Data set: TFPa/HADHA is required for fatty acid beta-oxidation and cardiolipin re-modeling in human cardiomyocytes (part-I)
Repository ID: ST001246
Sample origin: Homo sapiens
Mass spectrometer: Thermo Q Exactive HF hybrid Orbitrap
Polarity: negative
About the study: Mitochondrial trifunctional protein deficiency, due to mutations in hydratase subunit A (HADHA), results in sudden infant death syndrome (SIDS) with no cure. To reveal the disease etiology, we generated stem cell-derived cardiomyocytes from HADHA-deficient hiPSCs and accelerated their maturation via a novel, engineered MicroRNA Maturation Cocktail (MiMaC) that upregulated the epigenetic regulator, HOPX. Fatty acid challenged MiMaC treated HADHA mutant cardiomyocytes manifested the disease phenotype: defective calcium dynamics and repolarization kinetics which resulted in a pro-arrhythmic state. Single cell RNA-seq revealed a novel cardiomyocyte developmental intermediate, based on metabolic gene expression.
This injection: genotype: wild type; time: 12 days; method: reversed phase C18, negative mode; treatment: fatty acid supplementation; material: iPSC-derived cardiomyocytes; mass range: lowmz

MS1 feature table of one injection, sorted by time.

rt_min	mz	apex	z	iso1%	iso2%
1.55	194.9054	1.1e5	-	-	-
1.56	436.2835	7.6e5	1	22	-
1.56	339.2329	3.4e5	1	24	-
1.56	142.0400	2.2e5	-	-	-
1.58	243.9531	1.8e5	-	-	-
1.59	506.2890	1.7e5	-	-	-
1.59	328.9842	1.1e5	-	-	-
1.62	127.0004	6.4e5	-	-	-
1.62	118.0399	5.1e5	-	-	-
1.62	246.9812	1.8e5	-	-	-
1.62	171.0667	1.3e5	-	-	-
1.62	261.1342	1.0e5	-	-	-
1.63	556.3049	2.2e5	1	44	-
1.64	122.0348	2.6e5	-	-	-
1.64	178.0613	1.9e5	-	-	-
1.64	289.1657	1.1e5	-	-	-
1.65	120.0555	4.7e5	-	-	-
1.65	131.0352	1.4e5	-	-	-
1.65	650.3657	1.9e5	1	35	-
1.65	505.3758	1.1e5	-	-	-
1.66	253.2172	6.6e5	1	21	-
1.66	544.3183	5.7e5	1	25	30
1.66	132.0192	4.9e5	-	-	-
1.66	570.3416	2.5e5	-	-	-
1.66	505.2553	2.1e5	1	35	-
1.66	447.3186	1.8e5	-	-	-
1.66	203.0569	1.0e5	-	-	-
1.67	212.1318	7.2e5	-	-	-
1.67	118.0399	5.4e5	-	-	-
1.67	394.2631	3.7e5	-	-	-
1.67	571.3375	3.2e5	1	26	-
1.67	636.3501	2.6e5	1	33	-
1.67	107.0238	2.3e5	-	-	-
1.67	494.3251	2.1e5	-	-	-
1.67	652.3452	1.5e5	1	52	-
1.67	401.3386	1.2e5	-	-	-
1.67	128.0342	1.0e5	-	-	-
1.67	626.3213	1.6e5	1	42	-
1.67	158.9381	1.6e5	-	-	-
1.71	215.8988	1.2e5	-	-	-
